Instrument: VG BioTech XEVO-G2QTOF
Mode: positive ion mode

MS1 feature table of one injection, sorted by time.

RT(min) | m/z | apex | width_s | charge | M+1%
10.60 | 182.958 | 2.5e2 | 3 | - | -
10.60 | 199.170 | 1.5e2 | 3 | - | -
10.60 | 160.981 | 1.2e2 | 4 | - | -
10.60 | 109.519 | 1.4e2 | 5 | - | -
10.61 | 286.910 | 2.4e2 | 2 | - | -
10.61 | 143.958 | 1.5e2 | 2 | - | -
10.61 | 165.980 | 1.4e2 | 1 | - | -
10.61 | 190.955 | 1.4e2 | 2 | - | -
10.61 | 255.230 | 1.5e2 | 2 | - | -
10.61 | 111.115 | 1.4e2 | 2 | - | -
10.62 | 131.537 | 1.7e2 | 1 | - | -
10.62 | 284.267 | 1.4e2 | 3 | - | -
10.62 | 195.995 | 1.4e2 | 1 | - | -
10.63 | 102.034 | 1.2e2 | 3 | - | -
10.63 | 139.985 | 4.6e2 | 2 | - | -
10.63 | 101.070 | 2.9e2 | 1 | - | -
10.63 | 182.962 | 2.0e2 | 3 | - | -
10.64 | 186.976 | 2.6e2 | 2 | - | -
10.64 | 156.992 | 2.5e2 | 1 | - | -
10.64 | 190.963 | 1.9e2 | 1 | - | -
10.65 | 223.987 | 3.7e2 | 5 | - | -
10.66 | 224.167 | 2.2e2 | 2 | - | -
10.67 | 110.020 | 2.1e2 | 3 | - | -
10.67 | 131.532 | 2.9e2 | 7 | - | -
10.67 | 156.987 | 2.3e2 | 2 | - | -
10.67 | 184.988 | 4.6e2 | 2 | - | -
10.67 | 186.979 | 2.4e2 | 3 | - | -
10.67 | 91.500 | 1.7e2 | 3 | - | -
10.67 | 190.958 | 1.3e2 | 2 | - | -
10.68 | 149.933 | 1.8e2 | 2 | - | -
10.68 | 267.267 | 3.6e2 | 1 | - | -
10.69 | 284.911 | 3.0e2 | 7 | - | -
10.69 | 268.270 | 1.9e2 | 1 | - | -
10.69 | 224.162 | 1.8e2 | 3 | - | -
10.70 | 256.918 | 1.3e2 | 2 | - | -
10.70 | 85.075 | 1.3e2 | 5 | - | -
10.70 | 147.931 | 1.5e2 | 2 | - | -
10.71 | 223.992 | 2.8e2 | 1 | - | -
10.71 | 188.958 | 1.8e2 | 4 | - | -
10.71 | 267.256 | 1.3e2 | 2 | - | -
10.71 | 158.956 | 1.2e2 | 1 | - | -
10.71 | 131.535 | 2.6e2 | 1 | - | -
10.71 | 182.963 | 1.3e2 | 4 | - | -
10.72 | 142.991 | 1.8e2 | 4 | - | -
10.72 | 178.990 | 1.2e2 | 3 | - | -
10.72 | 223.982 | 2.1e2 | 4 | - | -
10.72 | 132.528 | 1.5e2 | 1 | - | -
10.72 | 174.955 | 1.2e2 | 4 | - | -
10.73 | 141.987 | 2.2e2 | 3 | - | -
10.73 | 130.049 | 1.2e2 | 2 | - | -
10.73 | 140.995 | 2.7e2 | 2 | - | -
10.73 | 284.917 | 1.9e2 | 3 | - | -
10.75 | 141.983 | 3.2e2 | 3 | - | -
10.75 | 91.505 | 2.2e2 | 4 | - | -
10.76 | 132.530 | 1.6e2 | 3 | - | -
10.76 | 255.228 | 1.5e2 | 3 | - | -
10.76 | 449.109 | 1.4e2 | 4 | - | -
10.77 | 286.909 | 2.2e2 | 2 | - | -
10.77 | 171.150 | 2.0e2 | 5 | - | -
10.77 | 142.122 | 1.9e2 | 4 | - | -
10.77 | 648.214 | 1.3e2 | 4 | - | -
10.77 | 111.522 | 4.3e2 | 2 | - | -
10.77 | 156.988 | 1.6e2 | 2 | - | -
10.77 | 354.407 | 1.2e2 | 5 | - | -
10.77 | 114.017 | 1.6e2 | 1 | - | -
10.77 | 142.987 | 1.5e2 | 1 | - | -
10.79 | 284.906 | 1.6e2 | 3 | - | -
10.79 | 110.021 | 1.6e2 | 6 | - | -
10.79 | 160.983 | 1.2e2 | 3 | - | -
10.79 | 101.074 | 1.4e2 | 2 | - | -
10.80 | 190.956 | 2.4e2 | 2 | - | -
10.80 | 142.124 | 2.1e2 | 3 | - | -
10.80 | 224.169 | 1.7e2 | 2 | - | -
10.80 | 265.249 | 1.4e2 | 3 | - | -
10.81 | 281.253 | 2.2e2 | 2 | - | -
10.81 | 240.156 | 1.4e2 | 1 | - | -
10.81 | 149.022 | 1.8e2 | 3 | - | -
10.82 | 147.931 | 2.1e2 | 2 | - | -
10.83 | 381.074 | 1.3e2 | 2 | - | -
10.84 | 147.927 | 1.8e2 | 4 | - | -
10.84 | 268.275 | 4.2e2 | 2 | - | -
10.84 | 163.038 | 1.9e2 | 11 | - | -
10.85 | 679.432 | 1.9e2 | 2 | - | -
10.85 | 354.407 | 1.5e2 | 5 | - | -
10.85 | 241.216 | 1.3e2 | 1 | - | -
10.85 | 592.398 | 1.2e2 | 3 | - | -
10.85 | 182.964 | 1.2e2 | 2 | - | -
10.86 | 227.207 | 1.3e2 | 4 | - | -
10.86 | 636.416 | 1.2e2 | 2 | - | -
10.86 | 104.103 | 1.2e2 | 2 | - | -
10.87 | 190.960 | 3.6e2 | 2 | - | -
10.87 | 240.159 | 3.0e2 | 2 | - | -
10.87 | 378.323 | 1.6e2 | 7 | - | -
10.87 | 465.387 | 1.5e2 | 4 | - | -
10.87 | 373.259 | 1.1e2 | 2 | - | -
10.87 | 182.961 | 2.5e2 | 3 | - | -
10.87 | 83.084 | 1.4e2 | 4 | - | -
10.88 | 449.110 | 2.6e2 | 5 | - | -
10.88 | 236.139 | 1.4e2 | 4 | - | -
10.88 | 267.232 | 1.4e2 | 5 | - | -
